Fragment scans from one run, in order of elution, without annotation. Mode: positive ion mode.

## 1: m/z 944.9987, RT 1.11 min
-----
(135.0075,715)
(410.8084,318)
(533.3234,261)
(575.7756,681)
(691.8731,500)
(729.5013,454)
(731.9544,284)
(745.1727,193)
(751.2369,227)
(769.4943,715)
(793.7690,318)
(795.7776,443)
(815.7869,443)
(900.2123,534)
(935.3621,148)
(945.0004,999)
-----

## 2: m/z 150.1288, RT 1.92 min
-----
(120.0832,249)
(133.0859,128)
(134.0969,599)
(135.1038,999)
(136.1059,247)
(150.1290,149)
-----

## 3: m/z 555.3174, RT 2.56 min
-----
(114.0521,131)
(131.0782,171)
(169.0837,152)
(185.0931,215)
(185.1675,249)
(213.0876,210)
(213.1579,125)
(214.0182,136)
(215.0997,157)
(228.1358,999)
(308.1137,122)
(326.1383,129)
(326.1943,148)
(328.1840,235)
(343.1656,136)
(389.3346,122)
(402.9961,136)
(492.1476,138)
-----

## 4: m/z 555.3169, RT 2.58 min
-----
(131.0820,395)
(132.0867,103)
(184.1588,111)
(185.0909,182)
(185.1643,122)
(211.1052,186)
(213.0862,277)
(228.1335,999)
(276.1284,111)
(312.8830,132)
(328.1965,102)
(343.1603,130)
(367.9641,119)
(379.8743,103)
(392.3998,109)
(400.3916,102)
(418.8501,150)
(481.8796,119)
-----

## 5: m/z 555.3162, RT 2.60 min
-----
(124.1229,117)
(131.0809,370)
(142.0459,146)
(168.1382,117)
(171.0903,192)
(183.1476,153)
(185.0886,142)
(197.1214,119)
(208.0802,114)
(213.0882,226)
(214.1555,117)
(228.1330,999)
(326.1384,114)
(338.0981,130)
(341.1496,135)
(343.1562,229)
(374.1211,121)
(442.8781,133)
-----

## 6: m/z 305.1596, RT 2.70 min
-----
(107.0866,168)
(112.0526,139)
(112.1116,136)
(127.0422,147)
(132.0777,165)
(143.1248,123)
(152.0576,223)
(158.9914,144)
(176.0693,139)
(183.0399,165)
(184.8835,168)
(195.9524,134)
(224.0856,123)
(226.9606,134)
(240.8475,194)
(260.9394,155)
(280.9347,173)
(305.1564,999)
-----

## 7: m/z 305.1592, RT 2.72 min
-----
(95.0666,149)
(106.0469,147)
(112.1157,131)
(117.9186,129)
(132.0455,121)
(152.0588,147)
(153.0134,147)
(155.0065,139)
(162.9202,149)
(171.0120,142)
(177.0370,188)
(197.0178,124)
(219.9251,142)
(234.9385,131)
(257.1052,167)
(264.0409,124)
(284.1693,170)
(305.1553,999)
-----

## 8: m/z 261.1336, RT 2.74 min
-----
(111.8968,104)
(120.0875,112)
(120.9746,122)
(127.0332,142)
(129.1007,125)
(134.0957,163)
(134.9382,114)
(138.1053,130)
(147.0029,119)
(158.9261,132)
(162.0498,130)
(168.0168,135)
(198.9193,158)
(202.9221,163)
(215.9326,114)
(236.9593,145)
(237.0237,109)
(261.1311,999)
-----

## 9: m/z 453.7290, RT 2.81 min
-----
(116.0741,135)
(130.0524,157)
(141.1367,135)
(141.9607,149)
(187.1440,999)
(188.1455,111)
(215.1392,236)
(231.0970,129)
(234.1436,115)
(240.1416,145)
(259.0934,254)
(305.1770,284)
(307.9609,125)
(329.3876,155)
(358.1628,121)
(373.1714,113)
(403.2050,137)
(434.2208,145)
-----

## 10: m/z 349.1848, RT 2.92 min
-----
(118.0637,150)
(141.0563,152)
(167.0408,144)
(168.9392,121)
(172.0811,121)
(181.0504,121)
(188.9595,170)
(198.9167,144)
(203.0983,176)
(210.8860,123)
(213.0939,142)
(255.0548,126)
(255.1088,157)
(272.1288,142)
(272.1781,136)
(273.0587,152)
(347.2308,134)
(349.1818,999)
-----

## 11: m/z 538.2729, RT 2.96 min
-----
(48.9785,154)
(104.0514,288)
(116.0696,142)
(126.0599,208)
(171.0616,127)
(181.0970,164)
(195.1138,508)
(201.1045,321)
(213.1242,697)
(229.1022,273)
(308.1494,201)
(310.1761,999)
(311.1786,397)
(326.1557,245)
(327.1568,203)
(370.4157,129)
(407.2261,399)
(417.7312,132)
-----

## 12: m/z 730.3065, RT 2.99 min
-----
(107.9430,88)
(173.0771,112)
(226.9487,112)
(305.9070,142)
(310.1928,125)
(331.1559,116)
(337.8970,99)
(442.2167,110)
(447.0468,120)
(488.7900,118)
(545.2429,127)
(579.1431,90)
(601.9889,107)
(605.1669,95)
(614.2086,133)
(634.2411,101)
(698.6958,103)
(730.3090,999)
-----

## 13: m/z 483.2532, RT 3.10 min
-----
(131.0820,349)
(142.0528,134)
(157.0967,229)
(158.1033,132)
(185.0918,233)
(188.9209,140)
(227.0996,149)
(228.1317,999)
(304.9883,128)
(312.1807,145)
(325.1613,180)
(346.8964,145)
(353.1849,161)
(369.4392,132)
(370.1893,237)
(411.1818,227)
(415.7441,145)
(439.2415,192)
-----

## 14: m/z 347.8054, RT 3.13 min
-----
(107.0475,687)
(120.0784,699)
(130.0863,699)
(135.0840,699)
(136.0619,824)
(156.0839,662)
(159.0843,999)
(196.1475,687)
(230.0684,712)
(233.0665,812)
(237.0851,724)
(263.0913,662)
(266.9402,787)
(292.9114,861)
(298.9539,724)
(315.1475,737)
(327.0580,637)
(334.0812,749)
-----

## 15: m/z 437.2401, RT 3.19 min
-----
(117.9987,573)
(141.9367,695)
(142.0506,585)
(160.1830,695)
(174.1022,682)
(185.9946,573)
(187.0845,999)
(202.1320,926)
(211.0649,597)
(214.9162,719)
(224.1779,768)
(291.8938,719)
(301.9619,597)
(308.2468,731)
(309.6740,768)
(348.2138,792)
(358.0605,865)
(425.6798,682)
-----

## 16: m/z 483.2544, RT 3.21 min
-----
(131.0779,162)
(132.0662,99)
(145.0598,101)
(157.0957,384)
(185.0920,103)
(187.8967,103)
(213.0909,113)
(217.0866,116)
(228.1355,271)
(229.1230,285)
(244.1264,99)
(310.8802,101)
(340.2533,101)
(359.2518,106)
(364.1532,101)
(370.1929,106)
(403.9362,101)
(481.2624,999)
-----

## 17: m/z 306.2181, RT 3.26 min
-----
(141.0514,407)
(166.0620,369)
(175.1189,999)
(176.1194,426)
(178.8796,420)
(183.1496,681)
(186.9256,388)
(191.0634,382)
(192.9386,407)
(204.9542,369)
(211.1486,369)
(215.1292,344)
(221.1103,446)
(224.0974,369)
(254.1494,433)
(288.2014,369)
(290.8882,363)
(304.2074,464)
-----

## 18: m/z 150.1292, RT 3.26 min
-----
(98.9516,87)
(106.0675,113)
(109.0811,45)
(118.0614,113)
(120.0788,177)
(134.0952,751)
(135.1046,999)
(135.1580,98)
(136.0061,73)
(136.1090,286)
(150.1267,171)
-----

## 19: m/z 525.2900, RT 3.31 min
-----
(102.0541,91)
(106.8726,72)
(127.0827,91)
(176.1012,72)
(183.1559,81)
(191.0939,74)
(240.1379,72)
(266.1476,81)
(269.1136,77)
(296.9514,75)
(325.1643,81)
(345.8859,94)
(349.2176,89)
(364.1800,94)
(394.1252,117)
(402.1106,77)
(448.6685,91)
(525.2862,999)
-----

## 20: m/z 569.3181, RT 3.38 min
-----
(189.0934,95)
(198.1230,132)
(202.0727,112)
(203.1009,95)
(209.0920,103)
(239.1395,105)
(256.9013,94)
(261.1034,112)
(275.1078,88)
(284.1696,88)
(318.0902,107)
(337.2205,103)
(373.1748,90)
(399.2222,121)
(432.0516,94)
(500.8799,97)
(550.4739,99)
(569.3151,999)
-----

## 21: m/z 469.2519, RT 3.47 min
-----
(120.0813,360)
(127.0917,333)
(130.0661,306)
(159.0908,628)
(160.0990,339)
(173.0928,999)
(187.0847,470)
(321.8925,393)
(337.1001,306)
(366.8853,371)
(367.8846,311)
(369.2195,333)
(374.2022,311)
(374.8723,349)
(383.7092,497)
(415.1769,333)
(417.7308,333)
(435.3966,377)
-----

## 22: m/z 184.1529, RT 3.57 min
-----
(96.0748,203)
(98.1024,179)
(99.9661,179)
(101.9482,999)
(105.0719,570)
(116.9713,344)
(119.0866,206)
(119.9635,182)
(125.9881,203)
(126.9680,209)
(129.0739,175)
(133.1023,300)
(138.0846,203)
(145.1008,172)
(152.1485,169)
(159.1197,172)
(161.1358,186)
(176.9925,206)
-----

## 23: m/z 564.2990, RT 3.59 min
-----
(197.1048,192)
(267.9329,165)
(302.1452,999)
(303.1564,242)
(309.1982,171)
(328.1424,154)
(359.3650,160)
(374.1443,160)
(399.7474,210)
(423.8509,154)
(431.9194,160)
(451.0532,163)
(461.5620,154)
(462.7771,180)
(482.1469,163)
(488.8340,222)
(504.9369,168)
(507.9465,160)
-----

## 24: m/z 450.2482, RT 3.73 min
-----
(122.0607,779)
(148.0691,882)
(162.1159,999)
(194.1154,632)
(212.9457,794)
(245.1443,764)
(272.0664,720)
(284.1530,867)
(290.9225,750)
(315.9961,911)
(321.9639,882)
(341.2343,779)
(373.0135,808)
(390.0348,896)
(396.1823,808)
(415.7286,808)
(420.1307,823)
(448.7443,676)
-----

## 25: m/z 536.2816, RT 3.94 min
-----
(91.0497,127)
(120.0835,135)
(139.0757,201)
(145.0961,133)
(158.0672,120)
(161.1304,133)
(173.0591,131)
(179.1384,129)
(185.0418,122)
(202.0651,999)
(203.0665,186)
(204.0644,127)
(278.0873,184)
(308.9959,135)
(344.9211,138)
(362.1847,127)
(498.2433,125)
(518.2695,201)
-----

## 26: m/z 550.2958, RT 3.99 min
-----
(127.0314,217)
(128.0375,95)
(129.0488,198)
(141.0473,249)
(161.1331,106)
(172.0682,96)
(172.0949,132)
(175.0831,103)
(177.1061,96)
(185.0414,165)
(216.0796,999)
(218.0833,196)
(264.2030,119)
(315.1793,116)
(360.8642,105)
(394.4411,101)
(430.0519,93)
(532.2753,280)
-----

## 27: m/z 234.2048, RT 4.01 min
-----
(99.9885,137)
(105.0716,129)
(122.1023,125)
(124.1135,131)
(130.0635,125)
(139.0072,189)
(145.0981,119)
(157.0151,143)
(160.0345,153)
(173.1310,135)
(174.1284,123)
(187.1471,121)
(191.0661,139)
(215.1759,135)
(225.1974,999)
(226.1967,151)
(228.9256,145)
(229.1726,153)
-----

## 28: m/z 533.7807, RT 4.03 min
-----
(129.1143,147)
(130.0648,116)
(159.0950,322)
(216.0847,124)
(254.1523,138)
(255.1657,116)
(279.1063,118)
(284.1151,120)
(302.1485,999)
(303.1489,289)
(304.1521,116)
(369.2133,126)
(373.7130,116)
(383.2039,116)
(431.7350,208)
(464.2986,177)
(518.2812,254)
(524.8961,122)
-----

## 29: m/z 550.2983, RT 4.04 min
-----
(109.0686,197)
(115.9581,247)
(120.0854,173)
(127.0322,999)
(139.0742,204)
(141.0461,308)
(178.1351,194)
(179.1512,250)
(216.0801,392)
(217.0850,170)
(221.1340,182)
(298.1526,173)
(326.1839,207)
(395.4652,179)
(488.3062,191)
(507.4977,185)
(531.2839,170)
(532.2908,392)
-----

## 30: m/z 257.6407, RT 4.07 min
-----
(111.0772,34)
(115.0277,21)
(127.0315,53)
(128.0403,49)
(141.0478,102)
(152.0620,79)
(153.0621,42)
(156.0603,32)
(162.9250,25)
(165.0712,74)
(166.0738,49)
(167.0861,999)
(168.0896,232)
(169.0968,23)
(185.0406,40)
(191.1486,21)
(202.0683,180)
(203.0440,22)
-----

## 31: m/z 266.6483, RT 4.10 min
-----
(109.0634,193)
(109.1040,206)
(114.0205,171)
(121.1083,174)
(127.0344,516)
(128.0428,274)
(129.0511,190)
(141.0460,197)
(142.0435,216)
(149.0928,184)
(164.1340,219)
(176.0351,200)
(185.0392,232)
(197.0808,197)
(202.0639,999)
(222.9342,193)
(237.0775,184)
(240.1440,193)
-----

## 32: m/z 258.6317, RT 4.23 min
-----
(95.0746,797)
(98.0909,662)
(105.0656,808)
(109.0916,730)
(110.0988,707)
(117.0710,752)
(124.1141,999)
(127.0320,988)
(133.0677,752)
(136.1070,763)
(141.0509,707)
(143.0816,674)
(148.0546,629)
(167.0819,629)
(189.1373,741)
(190.1541,730)
(199.1216,696)
(250.7162,719)
-----

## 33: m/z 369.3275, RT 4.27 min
-----
(107.0845,149)
(121.0973,133)
(137.1341,158)
(160.9926,162)
(173.0848,162)
(175.1463,140)
(178.1629,203)
(185.0486,140)
(192.1730,414)
(193.1875,137)
(226.1519,130)
(234.9754,130)
(252.9485,133)
(253.1131,140)
(303.1909,144)
(326.2803,243)
(341.3112,128)
(369.3232,999)
-----

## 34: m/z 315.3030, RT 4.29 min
-----
(95.0863,70)
(107.0908,98)
(109.0792,78)
(109.1041,95)
(127.0312,74)
(163.1693,71)
(170.1027,83)
(170.1898,209)
(171.1946,90)
(176.1224,81)
(185.9135,90)
(238.2527,999)
(239.2554,320)
(255.2875,155)
(263.0819,69)
(267.9299,81)
(280.2650,92)
(298.2714,73)
-----

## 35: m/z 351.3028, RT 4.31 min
-----
(109.0987,170)
(124.1129,476)
(150.0615,195)
(154.0616,241)
(170.7937,195)
(184.1023,167)
(186.9186,176)
(205.0512,164)
(214.9163,173)
(218.9849,189)
(238.9303,192)
(243.9118,216)
(274.2584,999)
(275.2571,430)
(283.1875,204)
(292.2885,176)
(313.0348,176)
(349.1892,232)
-----

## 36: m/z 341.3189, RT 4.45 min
-----
(120.0877,139)
(124.1158,122)
(133.1182,129)
(152.0993,119)
(158.0945,119)
(158.9213,107)
(182.1905,149)
(188.0251,144)
(194.1848,107)
(198.9476,158)
(205.1140,110)
(227.0930,129)
(248.9355,117)
(250.2525,999)
(251.2581,202)
(267.2863,231)
(291.1262,122)
(325.3150,154)
-----

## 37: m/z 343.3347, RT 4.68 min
-----
(93.0711,25)
(111.1110,26)
(121.1012,36)
(125.1006,27)
(129.1281,27)
(139.0028,27)
(163.1058,24)
(184.2070,128)
(185.2076,28)
(252.2693,999)
(253.2726,197)
(254.2769,41)
(258.2471,46)
(269.2964,75)
(290.1275,25)
(292.1291,24)
(326.3097,33)
(343.3327,34)
-----

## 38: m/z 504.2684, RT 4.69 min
-----
(135.0056,52)
(220.9304,46)
(227.1740,53)
(279.1202,53)
(293.1300,61)
(300.2876,66)
(303.8121,68)
(320.1991,46)
(331.1057,51)
(334.1837,55)
(401.2056,47)
(406.2062,66)
(440.2442,47)
(447.2284,52)
(453.2544,60)
(486.2523,142)
(488.3098,48)
(504.2641,999)
-----

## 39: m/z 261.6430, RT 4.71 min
-----
(105.0678,906)
(107.0845,693)
(125.0472,759)
(146.9333,666)
(157.1102,706)
(157.9845,719)
(160.1356,839)
(176.9846,719)
(183.0833,999)
(190.0775,772)
(199.0741,679)
(200.9768,973)
(205.1513,772)
(217.0723,640)
(232.1503,719)
(235.1223,853)
(249.1147,640)
-----

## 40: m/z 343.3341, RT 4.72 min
-----
(109.1083,149)
(124.9983,124)
(137.0971,135)
(156.1090,142)
(158.9337,129)
(162.9367,177)
(182.9568,135)
(184.2088,237)
(241.1013,163)
(248.7223,133)
(252.2676,999)
(253.2773,230)
(265.9012,135)
(269.2935,175)
(272.1028,156)
(282.1140,129)
(291.2454,138)
(328.2798,138)
-----

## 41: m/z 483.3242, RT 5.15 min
-----
(162.1266,47)
(210.1293,35)
(210.9610,38)
(232.1330,129)
(233.1321,36)
(239.1643,49)
(257.1988,40)
(259.1360,38)
(276.2086,38)
(291.2076,38)
(324.1924,42)
(394.2649,42)
(406.3638,37)
(408.2865,83)
(439.3288,84)
(440.3313,42)
(481.2711,41)
(483.3215,999)
-----

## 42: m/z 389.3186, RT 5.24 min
-----
(131.0893,57)
(149.0207,65)
(157.0627,57)
(166.1602,92)
(178.1590,223)
(219.1975,73)
(276.1973,58)
(278.2063,73)
(290.2121,143)
(328.2636,388)
(329.2703,61)
(346.1265,65)
(346.2736,999)
(347.2756,263)
(348.2829,70)
(372.2902,82)
(373.2917,83)
(389.3152,58)
-----

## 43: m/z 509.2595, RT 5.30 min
-----
(119.0889,123)
(184.0703,134)
(184.0919,123)
(185.0951,156)
(195.1180,134)
(220.9364,150)
(250.8486,186)
(251.1778,999)
(253.1897,131)
(266.9181,145)
(288.9271,117)
(331.9211,147)
(349.1473,349)
(350.1560,123)
(375.4435,156)
(387.9787,161)
(440.8794,123)
(463.3047,126)
-----

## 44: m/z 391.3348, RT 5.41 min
-----
(98.0669,105)
(110.0959,111)
(122.0938,105)
(152.1436,95)
(164.1477,91)
(178.1597,379)
(199.8752,98)
(292.0406,127)
(292.2293,143)
(320.3166,95)
(330.2797,109)
(331.2795,125)
(346.0454,97)
(348.2891,999)
(349.2941,365)
(350.2861,98)
(374.3055,138)
(389.1828,102)
-----

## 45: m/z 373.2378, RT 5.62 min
-----
(97.0662,103)
(144.0980,101)
(164.9638,122)
(184.0350,120)
(211.0274,131)
(211.2066,90)
(249.9507,98)
(255.9264,116)
(261.9146,127)
(265.1113,101)
(268.2647,999)
(269.2685,258)
(270.2673,107)
(270.9352,129)
(291.0889,116)
(307.1406,125)
(365.0959,105)
(371.2017,98)
-----

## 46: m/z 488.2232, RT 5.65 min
-----
(104.1060,110)
(107.9699,115)
(119.0388,94)
(119.0866,94)
(136.0621,999)
(137.0659,211)
(149.1293,107)
(175.1491,110)
(203.1805,89)
(206.9308,99)
(227.0418,94)
(266.9599,90)
(270.1070,151)
(273.9210,95)
(313.2111,94)
(365.7921,92)
(398.0861,87)
(415.0108,109)
-----

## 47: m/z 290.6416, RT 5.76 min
-----
(125.0001,519)
(130.9984,210)
(139.0307,426)
(153.0267,210)
(154.9398,191)
(158.0343,191)
(161.0692,229)
(162.9463,302)
(166.0641,290)
(174.9514,194)
(181.0302,220)
(184.0736,980)
(185.0737,372)
(192.9549,264)
(198.9643,318)
(240.0997,999)
(254.9929,210)
(277.2443,191)
-----

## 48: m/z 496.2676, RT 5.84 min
-----
(97.0682,101)
(104.1056,227)
(107.9679,99)
(121.1017,94)
(142.9464,96)
(173.0169,108)
(184.0730,999)
(185.0797,116)
(186.0219,98)
(200.0551,109)
(219.2148,104)
(237.2210,172)
(265.1874,104)
(311.2574,278)
(312.2556,159)
(319.8889,93)
(435.1902,128)
(436.2110,93)
-----

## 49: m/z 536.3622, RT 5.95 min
-----
(104.1071,999)
(120.0813,275)
(121.1007,346)
(125.1340,233)
(132.1024,570)
(133.1069,280)
(173.0773,266)
(184.0697,537)
(205.9074,294)
(226.9563,224)
(349.2923,252)
(356.8497,233)
(359.7881,271)
(421.4988,308)
(435.2933,238)
(453.2120,238)
(460.1954,229)
(475.2701,313)
-----

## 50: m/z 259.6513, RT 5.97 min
-----
(104.1033,337)
(112.9896,728)
(113.9911,367)
(125.9995,319)
(136.9306,541)
(149.0131,349)
(154.9428,349)
(162.9468,692)
(180.9552,626)
(184.0723,999)
(192.9528,806)
(198.9704,391)
(210.9664,481)
(216.9808,367)
(220.9485,313)
(228.9771,349)
(234.9518,319)
(243.1363,325)
-----

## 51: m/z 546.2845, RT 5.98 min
-----
(104.1064,42)
(108.0550,42)
(119.0847,63)
(172.1076,52)
(183.9788,52)
(184.0740,999)
(185.0791,122)
(187.1479,72)
(197.1209,45)
(203.1810,46)
(223.1460,42)
(263.1988,57)
(361.2780,113)
(479.2076,41)
(487.2727,65)
(488.2989,41)
(489.2932,74)
(498.8037,46)
-----

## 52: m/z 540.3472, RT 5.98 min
-----
(104.1079,710)
(105.1190,176)
(133.1003,171)
(184.0757,999)
(194.9376,149)
(256.7236,160)
(283.1885,160)
(284.0767,168)
(320.9265,193)
(354.9207,149)
(361.9286,165)
(393.0563,187)
(400.2024,234)
(441.2418,146)
(442.4777,204)
(450.8602,204)
(472.9244,149)
(498.4882,160)
-----

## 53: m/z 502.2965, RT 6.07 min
-----
(104.1069,738)
(117.0727,221)
(117.1079,221)
(123.1196,258)
(133.1016,218)
(137.1322,211)
(142.0229,218)
(171.1208,375)
(204.1841,241)
(313.2858,312)
(330.2823,295)
(331.2878,228)
(361.2712,704)
(362.2781,302)
(402.2619,275)
(443.2522,999)
(444.2592,463)
(445.2484,345)
-----

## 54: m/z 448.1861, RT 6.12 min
-----
(104.1111,48)
(158.9565,53)
(183.1155,60)
(184.0593,60)
(185.0786,54)
(188.9212,56)
(218.9821,51)
(235.9880,48)
(257.8850,48)
(275.1708,52)
(298.0396,53)
(311.1722,48)
(329.1771,105)
(330.0633,54)
(352.0934,78)
(430.1669,75)
(430.1821,83)
(448.1849,999)
-----

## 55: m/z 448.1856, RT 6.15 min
-----
(104.1071,321)
(120.0005,137)
(231.1264,178)
(246.9520,143)
(249.0957,178)
(273.2233,161)
(285.2109,187)
(291.0482,152)
(303.2606,152)
(319.2274,146)
(380.2903,202)
(381.2146,137)
(400.1901,143)
(424.2077,134)
(432.2797,143)
(433.3603,137)
(446.3195,164)
(448.1861,999)
-----

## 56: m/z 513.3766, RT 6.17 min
-----
(104.1068,999)
(104.1310,63)
(124.9996,309)
(126.0016,62)
(184.0757,603)
(185.0814,65)
(199.0368,115)
(201.0758,62)
(212.0497,85)
(249.1432,93)
(289.1437,70)
(293.1405,118)
(389.2578,67)
(443.1934,62)
(443.2898,86)
(457.2648,86)
(511.3532,67)
(513.3710,220)
-----

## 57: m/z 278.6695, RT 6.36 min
-----
(104.1067,999)
(112.9906,485)
(118.9227,128)
(136.9291,258)
(139.0331,140)
(154.9406,122)
(162.9474,290)
(180.9561,329)
(184.0743,944)
(192.9591,592)
(208.0051,133)
(210.9686,523)
(222.0199,144)
(228.9761,293)
(236.9862,198)
(240.0308,204)
(254.9941,169)
(261.1606,208)
-----

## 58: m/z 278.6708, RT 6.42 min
-----
(104.1048,768)
(112.9880,322)
(131.0028,999)
(139.0368,376)
(154.9410,311)
(157.1026,333)
(158.0419,687)
(184.0733,897)
(192.9587,360)
(194.9427,403)
(212.9487,548)
(216.9841,408)
(226.0172,585)
(230.9646,344)
(236.9829,392)
(254.9922,478)
(261.1530,370)
(263.0916,328)
-----

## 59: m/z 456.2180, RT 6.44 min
-----
(152.9571,20)
(161.1267,21)
(165.1582,26)
(221.9845,22)
(222.0527,19)
(253.0818,18)
(307.0849,23)
(356.0717,21)
(358.1100,21)
(387.2494,25)
(394.2044,23)
(397.2012,21)
(414.2977,20)
(428.8357,21)
(437.2027,23)
(452.2345,23)
(454.1916,40)
(456.2152,999)
-----

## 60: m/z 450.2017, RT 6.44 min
-----
(222.9842,44)
(227.9905,28)
(235.9893,27)
(236.9974,28)
(238.0700,27)
(258.0161,26)
(268.9896,26)
(313.1829,24)
(330.0707,37)
(331.1962,50)
(332.0854,26)
(357.1127,33)
(422.1712,33)
(432.1926,52)
(433.2020,42)
(446.2649,25)
(448.1924,41)
(450.1993,999)
-----

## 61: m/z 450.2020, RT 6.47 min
-----
(163.9697,28)
(217.9733,26)
(233.0821,28)
(272.9832,30)
(278.0340,31)
(280.9385,27)
(287.1704,38)
(296.0470,47)
(300.0639,28)
(312.0501,27)
(318.0838,27)
(331.1938,52)
(339.0727,27)
(370.1118,31)
(432.1861,138)
(433.1836,66)
(448.5424,27)
(450.1987,999)
-----

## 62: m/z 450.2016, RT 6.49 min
-----
(123.0412,73)
(176.9844,67)
(194.9343,70)
(224.9924,70)
(229.1037,106)
(236.9260,84)
(272.0731,84)
(275.0388,74)
(305.1836,77)
(312.6866,73)
(316.0706,73)
(348.3777,91)
(354.7023,69)
(371.2860,74)
(399.2146,69)
(432.1852,121)
(433.1945,100)
(450.1990,999)
-----

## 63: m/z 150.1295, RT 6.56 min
-----
(91.0544,29)
(93.0671,23)
(94.0623,28)
(107.0727,52)
(108.0793,33)
(109.0520,26)
(115.0598,31)
(117.0545,42)
(118.0657,28)
(120.0805,205)
(121.0951,28)
(122.0936,23)
(132.0846,28)
(134.0965,585)
(135.1043,999)
(136.1061,158)
(137.1078,47)
(150.1280,174)
-----

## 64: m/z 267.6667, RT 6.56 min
-----
(98.9833,175)
(104.1062,999)
(112.9905,500)
(130.9974,234)
(136.9291,232)
(159.0542,198)
(162.9465,402)
(166.0697,183)
(180.9569,407)
(184.0725,605)
(192.9578,209)
(198.9641,247)
(210.9689,311)
(212.9746,175)
(216.9738,234)
(226.0138,201)
(236.9856,234)
(254.9915,216)
-----

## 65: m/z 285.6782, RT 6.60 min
-----
(104.1046,771)
(112.9907,896)
(128.0044,272)
(149.0396,235)
(154.9426,253)
(162.9476,566)
(180.9586,349)
(184.0740,999)
(192.9562,525)
(210.9665,371)
(226.0085,250)
(228.9778,356)
(236.9882,441)
(242.0169,264)
(244.0255,316)
(249.1682,246)
(268.1697,250)
(282.0605,239)
-----

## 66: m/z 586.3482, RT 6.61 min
-----
(98.9875,78)
(104.1074,999)
(105.1093,203)
(124.9954,75)
(146.9840,127)
(155.0912,73)
(184.0751,184)
(292.0305,83)
(322.1858,84)
(437.2442,115)
(447.2285,74)
(458.2607,107)
(459.2849,708)
(460.2868,219)
(516.3288,92)
(518.3546,606)
(519.3547,147)
(584.2416,90)
-----

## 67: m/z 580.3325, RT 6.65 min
-----
(73.8865,131)
(104.1076,999)
(131.0804,109)
(138.8410,106)
(203.1325,100)
(228.9714,101)
(236.9845,150)
(286.0442,152)
(322.0465,103)
(327.1235,108)
(437.2360,155)
(459.2823,250)
(462.1188,104)
(475.2503,194)
(482.7816,153)
(516.7857,122)
(541.1900,101)
(580.3263,196)
-----

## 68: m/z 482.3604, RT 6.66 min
-----
(95.0844,170)
(104.1072,933)
(109.1001,170)
(125.0027,154)
(151.1462,258)
(168.0799,933)
(184.0739,728)
(193.0165,142)
(300.1705,149)
(310.2986,157)
(341.3069,999)
(342.3044,425)
(343.3114,218)
(420.2097,152)
(460.3109,172)
(462.3599,233)
(480.3754,225)
(482.3588,359)
-----

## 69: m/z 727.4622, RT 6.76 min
-----
(158.9612,174)
(174.9408,119)
(200.9397,183)
(255.9578,158)
(273.1109,140)
(322.1992,119)
(376.9052,125)
(385.0743,140)
(390.2740,119)
(413.2606,231)
(438.8329,177)
(479.1882,128)
(526.2926,134)
(543.3620,134)
(563.7811,186)
(579.1809,125)
(610.2363,137)
(727.4559,999)
-----

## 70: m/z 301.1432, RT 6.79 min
-----
(91.0543,186)
(104.1077,447)
(112.9903,999)
(124.9989,169)
(130.9998,300)
(136.9319,329)
(139.0303,303)
(142.0741,157)
(154.9389,492)
(162.9503,180)
(163.0214,195)
(180.9538,289)
(181.9652,206)
(184.0732,567)
(192.9579,229)
(195.9410,195)
(210.9675,263)
(228.9799,203)
-----

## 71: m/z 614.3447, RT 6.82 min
-----
(104.1076,893)
(146.9814,144)
(217.0072,138)
(288.0001,129)
(291.2243,144)
(294.0159,144)
(326.9211,134)
(463.2641,136)
(465.2282,136)
(473.2921,250)
(485.2965,235)
(487.2774,539)
(488.2814,403)
(532.3850,165)
(546.3483,999)
(547.3467,127)
(548.3690,191)
(575.4034,134)
-----

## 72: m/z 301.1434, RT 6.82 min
-----
(104.1067,700)
(105.1094,255)
(110.9870,227)
(112.0652,247)
(118.9229,267)
(121.0206,251)
(124.9992,999)
(136.9289,346)
(139.0334,247)
(184.0727,947)
(185.0891,271)
(192.9911,235)
(195.9997,275)
(257.1405,251)
(258.0313,259)
(264.0831,247)
(279.1695,231)
(284.0353,251)
-----

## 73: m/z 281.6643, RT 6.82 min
-----
(104.1059,591)
(112.9919,999)
(124.9980,398)
(136.9384,557)
(159.0415,353)
(162.9489,388)
(167.0457,403)
(168.0813,303)
(169.0477,383)
(178.0607,353)
(180.9552,318)
(183.1179,383)
(184.0714,935)
(208.0040,273)
(218.0169,278)
(218.9730,293)
(224.1004,283)
(228.9812,492)
-----

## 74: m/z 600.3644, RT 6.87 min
-----
(104.1078,345)
(105.1085,116)
(146.9767,107)
(262.9207,109)
(286.9615,118)
(330.9029,114)
(451.2567,137)
(451.3328,114)
(455.0484,109)
(467.3958,107)
(473.3001,999)
(474.3032,397)
(474.3499,111)
(497.2573,107)
(502.7888,143)
(532.3748,812)
(533.3766,315)
(541.2823,137)
-----

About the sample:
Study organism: Scleractinia
Instrument: maXis
Preparation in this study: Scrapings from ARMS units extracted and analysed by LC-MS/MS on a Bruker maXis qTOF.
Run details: method: maXis qTOF LC-MS; setting: coral reef with pH gradient, Papua New Guinea; material: ARMS unit scrapings
Study: Papua New Guinea pH gradient ARMS
